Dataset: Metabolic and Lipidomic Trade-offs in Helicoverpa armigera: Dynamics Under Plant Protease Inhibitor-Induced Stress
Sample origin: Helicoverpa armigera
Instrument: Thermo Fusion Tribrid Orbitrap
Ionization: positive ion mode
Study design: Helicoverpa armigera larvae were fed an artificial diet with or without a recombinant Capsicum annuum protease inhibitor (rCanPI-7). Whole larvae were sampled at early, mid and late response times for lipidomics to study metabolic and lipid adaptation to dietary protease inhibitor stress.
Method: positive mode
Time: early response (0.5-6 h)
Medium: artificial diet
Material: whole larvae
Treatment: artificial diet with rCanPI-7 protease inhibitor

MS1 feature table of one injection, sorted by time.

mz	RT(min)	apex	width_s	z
263.2370	5.69	4.2e5	15	1
281.2476	5.69	2.1e5	15	1
299.2581	5.69	1.5e5	18	1
357.3000	5.69	1.4e5	28	1
386.3267	5.69	1.3e5	16	1
341.3051	5.69	9.4e4	16	-
330.3004	5.69	8.1e4	36	1
509.2403	5.69	6.6e4	24	-
735.5755	5.69	6.5e4	24	-
245.2265	5.69	5.8e4	22	-
560.4314	5.72	4.8e5	9	1
425.3417	5.72	1.6e5	13	1
225.1486	5.72	1.4e5	15	-
554.3330	5.72	1.2e5	15	-
419.3311	5.72	8.8e4	15	1
546.4157	5.72	7.2e4	9	-
369.2790	5.72	5.1e4	9	-
357.2790	5.72	5.1e4	11	-
445.3679	5.75	1.3e5	13	1
554.4420	5.75	1.2e5	16	1
816.5767	5.75	1.2e5	24	-
485.3606	5.75	7.5e4	20	-
515.3735	5.75	6.6e4	13	1
409.3466	5.75	4.4e4	13	-
319.1904	5.78	2.8e5	18	1
373.3102	5.78	1.1e5	15	1
538.3861	5.78	9.9e4	17	1
550.3127	5.78	6.6e4	28	-
355.2634	5.78	5.3e4	15	-
411.3260	5.78	4.5e4	9	-
467.2795	5.81	3.7e5	22	1
812.5448	5.81	3.5e5	46	-
832.5714	5.81	1.6e5	48	-
834.5863	5.81	9.4e4	29	1
353.3414	5.81	9.2e4	18	-
593.4788	5.81	8.1e4	39	-
806.5541	5.81	7.4e4	39	-
438.2959	5.81	6.7e4	24	-
542.4056	5.81	4.4e4	15	-
421.2540	5.84	4.0e5	20	-
489.2616	5.84	2.8e5	16	1
553.3295	5.84	2.6e5	17	-
559.4111	5.84	2.3e5	17	1
559.3375	5.84	2.3e5	17	1
723.5532	5.84	1.9e5	22	1
416.3138	5.84	1.2e5	18	1
717.5446	5.84	7.6e4	7	-
852.5373	5.84	5.7e4	17	1
804.6055	5.84	5.3e4	157	-
770.4978	5.84	5.2e4	26	-
647.4507	5.84	5.1e4	28	-
788.5078	5.84	4.8e4	20	-
743.5608	5.84	4.7e4	7	-
645.4719	5.84	4.5e4	33	-
645.4343	5.87	9.7e5	22	1
629.4394	5.87	9.4e5	31	1
546.3536	5.87	2.9e5	15	1
745.5350	5.87	1.9e5	13	1
633.4714	5.87	1.5e5	39	-
672.5265	5.87	1.4e5	152	-
716.5527	5.87	1.3e5	119	-
834.5268	5.87	1.2e5	31	1
542.3221	5.87	1.2e5	22	-
544.3385	5.87	1.1e5	18	-
441.2527	5.87	1.0e5	24	-
661.4086	5.87	8.1e4	17	-
455.1695	5.87	8.0e4	20	-
602.3751	5.87	7.8e4	13	-
333.1673	5.87	6.4e4	31	-
643.4192	5.87	6.0e4	22	-
523.4062	5.87	5.9e4	7	-
590.4503	5.87	5.6e4	44	-
651.4948	5.87	5.5e4	37	-
719.5202	5.87	5.2e4	20	-
771.5009	5.87	4.3e4	11	-
686.4693	5.87	4.2e4	42	-
394.2165	5.87	4.2e4	26	-
838.5583	5.87	4.2e4	9	-
257.2264	5.91	2.4e5	17	1
465.3730	5.91	2.1e5	15	1
395.3674	5.91	2.0e5	13	1
393.3516	5.91	1.6e5	15	-
667.4164	5.91	1.4e5	28	1
411.3623	5.91	1.4e5	17	1
423.3799	5.91	1.1e5	15	-
308.2948	5.91	9.4e4	15	-
287.2369	5.91	9.2e4	15	-
327.2683	5.91	9.0e4	13	-
353.3202	5.91	8.3e4	13	-
379.3361	5.91	7.6e4	17	-
367.3572	5.91	7.4e4	13	-
343.2996	5.91	7.2e4	13	-
611.4286	5.91	7.1e4	29	-
329.2839	5.91	7.1e4	15	-
285.2577	5.91	6.8e4	13	-
243.2108	5.91	6.1e4	13	-
591.1448	5.91	5.7e4	31	-
476.4101	5.91	5.7e4	13	-
229.1951	5.91	5.7e4	15	-
231.2108	5.91	5.6e4	26	-
